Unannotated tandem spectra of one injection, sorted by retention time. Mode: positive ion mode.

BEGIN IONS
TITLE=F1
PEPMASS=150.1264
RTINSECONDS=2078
106.9677 59
107.0788 58
110.0088 42
116.9283 105
120.0843 104
121.0911 42
134.0961 324
134.9424 50
135.1036 634
136.1054 95
142.9818 44
150.1280 999
END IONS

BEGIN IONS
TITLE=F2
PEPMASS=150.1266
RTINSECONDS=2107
107.0790 30
116.9319 33
120.0821 128
121.0896 49
125.9928 21
134.0970 219
134.9415 26
135.1048 999
136.1092 95
150.1276 602
END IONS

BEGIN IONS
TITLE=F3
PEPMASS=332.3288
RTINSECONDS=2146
91.0573 145
106.9759 81
115.0536 111
117.0709 298
119.0872 999
120.0890 115
137.9469 88
194.9120 82
201.8622 81
212.2414 132
236.8734 81
240.8754 81
250.9355 79
254.8227 81
254.8733 148
258.9028 228
260.9114 123
269.9205 62
271.9113 81
272.8910 70
275.9917 85
279.8938 62
281.8941 224
288.3427 119
288.9067 87
290.8957 142
294.9238 173
296.9142 78
299.9112 74
300.9003 206
304.8896 67
306.9031 139
308.9060 158
317.9413 119
330.3715 70
332.3331 701
END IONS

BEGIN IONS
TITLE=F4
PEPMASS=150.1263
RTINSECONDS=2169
120.0794 55
121.0896 33
128.0244 20
134.0978 168
134.9415 44
135.1048 999
136.1104 45
148.1138 22
150.1283 650
END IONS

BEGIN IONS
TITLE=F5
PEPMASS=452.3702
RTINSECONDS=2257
109.1021 129
121.1072 54
144.1067 66
252.8804 88
270.9117 93
290.8950 85
306.8277 81
311.2585 50
323.2256 58
327.8716 50
329.8539 76
334.8402 80
349.1046 82
349.4055 98
354.8732 57
357.8674 85
366.8604 60
368.8763 53
393.8333 54
394.8273 76
394.9859 81
396.8200 88
399.8372 81
410.8285 66
411.8328 56
412.8592 57
414.8603 85
414.9021 60
415.8324 78
426.8386 78
429.8510 56
437.1318 97
452.3722 999
END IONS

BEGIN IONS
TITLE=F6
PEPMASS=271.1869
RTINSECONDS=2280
116.0524 127
118.9142 113
140.9190 117
159.0681 313
160.0765 107
168.0820 204
172.0780 146
173.0805 281
184.0756 696
185.0842 655
186.0943 394
200.1051 83
205.1580 129
214.9197 160
216.8975 111
222.2590 121
224.8913 168
225.9197 121
227.9563 115
228.1326 101
230.9298 137
239.9473 117
258.9718 113
262.9173 160
263.9224 131
271.1880 999
END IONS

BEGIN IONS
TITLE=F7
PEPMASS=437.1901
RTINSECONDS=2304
124.9935 51
184.9715 32
195.9734 29
214.0832 29
262.9202 34
295.2926 32
299.8643 30
300.9142 29
303.1249 26
307.0716 35
313.8993 30
314.8539 39
319.8307 29
320.8591 21
327.8808 29
332.8744 34
334.8360 20
336.8904 22
341.8600 39
342.8536 29
343.8644 32
344.8565 22
345.8359 30
350.8673 48
357.8762 52
360.8627 21
368.3641 31
368.8470 26
377.8727 32
378.8680 33
396.8722 42
397.1957 26
398.8631 27
402.8318 29
409.8659 29
437.1943 999
END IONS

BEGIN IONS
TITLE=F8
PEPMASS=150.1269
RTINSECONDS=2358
116.9331 22
120.0813 137
134.0982 218
134.9462 26
135.1056 999
136.1076 103
150.1278 535
END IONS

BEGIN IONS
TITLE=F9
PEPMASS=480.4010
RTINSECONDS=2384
105.0713 57
121.0978 93
123.1204 61
136.9563 67
144.1003 119
147.1198 64
184.0757 61
205.1666 68
210.9650 43
289.1589 65
291.0620 66
306.2800 47
319.3518 66
322.8360 80
329.0636 64
337.2640 55
338.9404 48
339.2870 70
383.0469 67
389.7140 69
397.8451 65
410.7047 70
423.1592 72
425.1443 55
432.8331 75
435.2106 71
443.4994 91
451.9678 64
453.9650 65
460.2666 45
478.2936 57
480.3999 999
END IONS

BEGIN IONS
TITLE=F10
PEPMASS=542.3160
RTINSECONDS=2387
104.1074 377
105.1138 101
125.0010 88
146.9816 435
149.1302 67
174.9679 78
184.0736 999
185.0765 67
282.9576 65
322.1389 69
337.2705 212
338.2710 101
360.9307 71
375.8773 73
387.6826 69
390.3491 71
404.9821 70
428.8359 77
429.8384 71
439.9923 65
445.9887 81
453.7351 65
463.2753 65
464.8805 86
483.2459 378
484.2508 118
489.5056 122
498.4919 203
507.5023 106
511.2778 67
512.2808 90
521.7788 71
526.3297 111
539.3069 101
539.8317 66
542.3181 827
END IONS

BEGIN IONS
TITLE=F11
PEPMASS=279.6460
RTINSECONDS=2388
112.9921 353
124.9976 122
158.0375 169
162.9485 277
163.0203 120
166.0564 190
167.0475 122
180.9570 263
184.0744 999
185.0800 192
192.9599 183
193.9454 124
197.9184 116
198.9695 149
210.9675 212
221.9281 122
226.0230 131
229.9296 126
230.9246 114
240.0363 143
240.0990 277
242.9305 147
253.9380 126
257.2436 145
END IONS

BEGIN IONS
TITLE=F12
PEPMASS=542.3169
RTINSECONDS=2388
104.1073 372
104.1305 71
124.9995 91
133.1027 66
146.9833 121
147.9858 54
184.0744 511
185.0752 72
263.2347 66
314.8667 47
337.2787 77
363.8455 62
389.8549 67
428.8794 51
446.8044 61
451.4993 59
452.8088 64
464.2308 61
468.8816 61
480.4794 60
483.2494 182
484.2585 125
485.2557 50
487.8529 67
488.3844 75
489.4911 96
498.4922 110
498.9948 64
499.5120 57
507.5063 71
509.9783 64
526.3452 157
539.3189 59
539.8118 182
540.3209 50
542.3222 999
END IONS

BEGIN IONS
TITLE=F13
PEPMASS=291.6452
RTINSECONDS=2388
104.1074 512
112.9903 325
118.9214 390
130.9394 471
136.9284 390
162.9468 325
180.9573 650
184.0733 317
185.0704 755
192.9524 999
198.9727 487
210.9684 430
222.9262 528
224.9315 463
228.9853 690
229.1115 309
240.0976 544
247.1157 593
251.9095 398
255.0004 552
267.9021 309
270.9187 463
271.9308 471
283.1375 804
287.1875 479
288.1722 528
289.0740 463
END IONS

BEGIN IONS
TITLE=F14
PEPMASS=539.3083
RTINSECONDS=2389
104.1069 280
146.9832 209
184.0742 280
337.2016 71
337.2720 170
369.4454 166
473.1750 106
483.2467 999
484.2570 110
498.4884 115
499.9815 128
503.3264 71
507.4893 234
509.9957 90
512.7092 117
523.7843 121
530.7142 108
539.3159 549
END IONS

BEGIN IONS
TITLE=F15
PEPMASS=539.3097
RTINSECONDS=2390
104.1060 498
105.1125 85
146.9852 329
321.2004 87
337.2617 140
338.2028 120
338.2763 93
359.2446 93
372.2440 127
395.9908 138
399.0311 160
428.8618 174
451.8572 127
454.8041 89
459.8459 134
464.8870 102
477.1837 142
483.2537 999
484.2503 400
489.4766 89
492.7481 127
498.4998 151
498.5971 120
498.9985 216
507.5023 327
508.0009 180
510.0100 91
510.4904 91
518.1235 100
519.5129 122
523.5930 147
524.0298 149
539.3114 432
END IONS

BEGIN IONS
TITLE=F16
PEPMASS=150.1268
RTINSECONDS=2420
120.0804 76
121.0865 76
134.0964 310
134.9451 21
135.1051 999
136.1074 87
150.1278 652
END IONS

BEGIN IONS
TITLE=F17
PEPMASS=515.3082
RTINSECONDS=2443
104.1093 301
146.9828 999
213.2028 166
239.2287 140
240.1025 239
257.2464 207
284.2399 158
313.2749 774
314.2649 150
335.2562 124
355.8571 156
380.8193 158
392.7489 172
413.0844 161
417.8297 169
449.2192 180
459.2393 465
460.2530 137
515.3104 247
END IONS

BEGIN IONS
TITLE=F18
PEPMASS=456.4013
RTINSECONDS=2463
144.1006 151
145.1010 86
162.8592 100
180.9531 60
206.9101 82
264.2611 85
265.2620 66
278.0698 85
293.8836 90
314.2886 100
331.3900 93
331.8933 93
337.2100 69
339.8619 85
343.1939 75
352.7964 93
371.2653 88
386.3557 75
394.1611 103
397.2600 55
413.2415 73
414.7450 86
414.8877 80
420.4965 88
443.3274 89
456.4079 999
END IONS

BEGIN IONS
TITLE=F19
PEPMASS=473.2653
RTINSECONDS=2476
120.9666 225
195.0047 325
313.2697 465
314.2831 190
322.8927 221
341.8365 240
353.2745 283
413.3677 232
415.2140 519
425.7697 147
433.2347 999
434.2394 147
443.2341 182
446.8398 232
449.2006 182
451.7146 221
451.7563 325
452.2400 201
458.2598 155
END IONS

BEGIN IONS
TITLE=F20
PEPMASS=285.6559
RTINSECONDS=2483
104.1086 319
112.9897 302
131.0032 535
136.9301 999
154.9357 313
158.0359 373
180.9472 594
184.0731 589
192.9539 254
210.9684 351
240.0881 248
240.9098 270
242.9012 324
251.9070 378
252.9209 378
255.7173 340
260.9322 475
261.9189 313
262.9143 346
263.9404 340
268.1483 324
269.9141 470
271.9427 319
277.1552 302
END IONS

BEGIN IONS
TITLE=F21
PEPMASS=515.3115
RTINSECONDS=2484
59.9807 83
104.1097 253
146.9855 159
162.9539 93
231.0546 129
260.9159 64
313.2755 344
355.7139 91
402.8621 61
415.2278 76
426.3250 79
427.8737 57
429.7881 87
449.2032 112
459.2450 999
460.2401 140
479.2672 61
496.3376 58
515.3077 508
END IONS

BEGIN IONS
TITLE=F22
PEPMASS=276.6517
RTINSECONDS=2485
104.1068 747
112.9895 738
131.0018 405
135.9260 432
136.9342 540
148.0471 549
154.9445 387
162.9532 828
180.9474 468
184.0717 999
192.9629 432
194.9099 675
208.0076 396
214.9187 657
216.9425 351
216.9681 360
217.9475 585
226.9449 468
231.9334 504
232.9283 396
234.9523 963
244.0218 630
252.9629 576
261.9458 522
267.8252 567
END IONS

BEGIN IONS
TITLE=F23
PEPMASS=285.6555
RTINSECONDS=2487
65.0961 118
104.1056 347
112.9892 292
125.0045 124
136.9305 290
140.0729 136
154.9437 120
162.9488 286
167.0416 128
181.9557 162
184.0723 999
192.9639 195
210.9716 357
215.8938 185
226.0140 154
228.9792 183
255.7597 146
259.1399 134
267.7200 138
267.7773 102
268.1515 613
269.9228 132
276.7666 110
277.1543 828
277.3375 126
END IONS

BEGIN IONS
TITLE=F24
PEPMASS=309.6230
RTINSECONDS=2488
104.1076 165
112.9923 377
136.9265 330
149.0358 190
158.0408 423
162.9507 258
167.0467 283
184.0726 772
185.0772 224
208.0107 177
210.9674 187
228.9791 162
240.0934 131
254.9863 162
268.1503 672
268.9298 152
276.1468 199
276.7967 383
276.9535 202
277.1540 999
278.0377 171
286.1652 146
295.1971 131
299.9990 184
END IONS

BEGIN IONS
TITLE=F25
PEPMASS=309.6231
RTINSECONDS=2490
63.0132 111
102.9208 143
104.1062 175
112.9883 193
136.9310 104
139.0347 108
162.9442 145
180.0432 111
180.9532 147
184.0741 633
185.0697 195
192.9595 133
210.9662 152
226.0172 133
240.1064 134
267.7992 110
268.1467 488
277.1514 999
281.2115 117
281.9621 117
282.7138 110
286.1560 202
287.7369 115
289.7978 113
295.1848 104
296.0593 110
296.1402 110
300.9796 154
END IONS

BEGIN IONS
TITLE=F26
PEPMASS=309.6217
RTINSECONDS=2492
104.1107 222
112.9916 247
131.0052 199
139.0316 253
158.0361 255
163.0191 185
167.0415 157
173.9756 163
180.9569 337
184.0714 791
185.0195 171
185.0679 275
208.0385 191
210.9733 283
226.0149 196
240.0261 157
240.0718 160
240.1461 166
249.1453 166
250.9404 166
254.9800 255
256.9059 244
268.1507 853
272.9048 191
277.1542 999
277.2616 171
286.1591 328
295.1802 174
297.1680 160
305.1298 157
END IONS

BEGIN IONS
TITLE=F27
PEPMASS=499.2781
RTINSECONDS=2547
104.1040 301
195.0017 807
207.0355 431
339.2881 924
340.2898 260
371.9980 410
373.6526 424
379.2843 431
398.8479 410
412.8094 568
441.2362 404
451.4214 493
451.8439 554
457.2015 410
459.2507 999
460.2521 527
468.7576 280
475.2098 985
499.2767 472
END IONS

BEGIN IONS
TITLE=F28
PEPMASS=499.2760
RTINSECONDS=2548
122.0571 165
145.9923 134
176.9922 143
195.0078 305
195.0643 184
313.2776 190
339.2897 156
340.2837 190
435.0518 196
441.2325 330
442.2296 156
455.8253 177
459.2481 999
460.2465 265
472.8865 137
475.2159 233
478.2065 168
480.3072 180
496.8160 255
497.3339 212
499.2764 137
END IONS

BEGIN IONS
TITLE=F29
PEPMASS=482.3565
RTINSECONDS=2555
104.1047 305
125.0009 292
166.0673 56
167.9769 53
184.0720 298
216.0559 68
269.2617 76
308.2980 113
339.2872 272
421.2108 173
438.2429 69
457.1889 83
462.2979 52
473.7732 57
480.3002 169
482.3593 999
END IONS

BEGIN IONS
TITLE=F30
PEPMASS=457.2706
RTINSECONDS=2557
91.0549 370
120.9638 294
176.9904 999
184.0689 276
195.0043 347
210.9736 306
249.1628 270
284.2888 835
302.3657 341
371.7650 441
373.0612 605
381.4446 347
396.8535 517
399.2352 441
413.2318 335
417.2332 928
418.2339 388
418.3461 376
433.1981 264
435.7532 787
451.2266 270
455.7449 359
457.2687 441
END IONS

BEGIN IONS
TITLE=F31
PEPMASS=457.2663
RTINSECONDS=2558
176.9916 749
184.0830 231
192.9465 170
234.9061 310
252.9198 155
266.2890 340
270.9364 182
284.3008 318
289.1243 227
319.1982 235
321.2181 166
321.8892 223
339.1580 227
399.2408 254
404.8582 216
413.2410 220
414.8711 216
415.1988 193
415.2357 170
417.2402 999
418.2383 269
435.7435 151
436.2407 155
441.8293 223
451.2191 182
END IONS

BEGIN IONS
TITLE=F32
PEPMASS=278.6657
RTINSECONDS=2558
104.1064 320
112.9880 314
118.9206 307
134.0584 191
134.9669 291
136.9307 999
154.9352 284
162.9493 495
167.0440 304
180.9545 301
184.0729 627
192.9531 278
215.2572 207
222.0103 226
228.9415 191
236.9931 213
238.7581 213
239.1319 268
240.0952 310
248.1279 469
252.9185 268
253.1335 284
253.9344 210
257.1350 210
258.9360 197
269.1346 194
270.1586 226
272.1547 301
END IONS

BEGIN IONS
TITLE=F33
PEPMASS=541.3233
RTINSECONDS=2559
104.1055 350
146.9812 337
149.1327 151
162.9478 125
184.0783 99
219.9595 107
240.1004 130
247.9609 133
339.2332 115
339.2853 295
342.6637 162
359.9229 175
433.2006 125
436.1771 102
437.1993 180
476.2516 123
476.7427 138
483.1705 216
485.2659 999
485.3577 149
486.2715 326
498.2395 99
498.4935 337
501.8319 175
504.2711 167
504.3469 188
507.4902 250
518.2689 216
525.0310 151
541.3301 503
END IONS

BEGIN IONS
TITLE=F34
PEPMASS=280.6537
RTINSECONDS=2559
104.1054 319
112.9915 381
124.9970 285
135.9226 258
136.9298 779
143.0366 240
154.9421 573
172.9484 429
180.9574 515
184.0736 999
185.0798 350
192.9597 258
210.9691 288
226.0134 292
228.9740 261
240.1010 264
248.1335 508
252.9066 343
257.1351 309
260.1308 347
261.1630 628
270.1644 323
272.1439 573
END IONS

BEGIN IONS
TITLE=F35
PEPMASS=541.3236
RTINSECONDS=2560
104.1055 253
146.9837 340
229.9566 95
240.1063 102
289.6859 120
339.2899 286
353.0835 114
361.1365 100
391.3594 110
422.2835 112
436.6958 124
457.2799 89
469.9451 110
477.2354 131
480.5072 110
483.1787 114
484.1830 156
485.2611 999
486.2643 276
492.5138 130
494.2361 139
495.2369 108
498.2211 216
498.4826 143
504.3458 137
505.3447 100
507.4775 95
518.2826 112
518.7822 83
519.0029 185
519.4923 81
520.2734 75
541.3217 522
END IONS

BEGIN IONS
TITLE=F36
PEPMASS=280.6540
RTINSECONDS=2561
104.1071 730
112.9909 385
118.9209 730
121.1074 350
136.9324 878
150.0205 273
154.9420 802
158.0384 309
162.9476 381
172.9501 322
184.0710 981
192.9543 309
198.9706 457
210.9702 744
230.0593 305
239.1267 663
240.1004 291
242.8959 331
251.8387 318
254.9925 350
270.1673 999
272.1512 358
END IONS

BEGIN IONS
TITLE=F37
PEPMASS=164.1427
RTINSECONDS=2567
97.9535 57
98.0342 53
106.9062 37
107.0742 53
120.0827 57
121.0862 89
124.9795 57
125.9867 45
133.9755 39
134.0970 447
135.1024 440
136.1053 125
142.9832 47
148.1153 96
149.1195 562
150.1246 52
157.0628 59
162.1026 45
162.1227 38
164.1430 999
END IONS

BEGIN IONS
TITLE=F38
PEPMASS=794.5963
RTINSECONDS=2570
105.0738 79
124.9968 73
146.9785 98
184.0739 999
185.0754 97
186.0821 47
255.2342 68
542.5038 56
650.5416 50
652.7336 48
667.4852 50
700.6813 59
704.7567 54
761.4561 67
792.6010 72
794.6063 182
END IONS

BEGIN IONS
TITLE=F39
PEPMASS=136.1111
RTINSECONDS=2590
51.9983 62
88.9525 58
93.0633 55
106.0638 43
107.0656 164
116.9344 51
120.0801 327
121.0881 999
122.0917 202
124.9776 65
132.0790 61
134.0956 88
136.1127 654
END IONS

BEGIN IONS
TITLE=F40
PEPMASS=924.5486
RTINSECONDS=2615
412.0187 36
789.9766 26
790.0762 31
921.6057 42
922.0054 999
923.0132 193
924.5526 178
END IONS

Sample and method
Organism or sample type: Homo sapiens
Mass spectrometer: maXis
Study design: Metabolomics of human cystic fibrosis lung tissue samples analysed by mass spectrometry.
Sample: clinical group: cystic fibrosis; material: lung tissue; method: maXis instrument
Data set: CysticFibrosis LungTissue
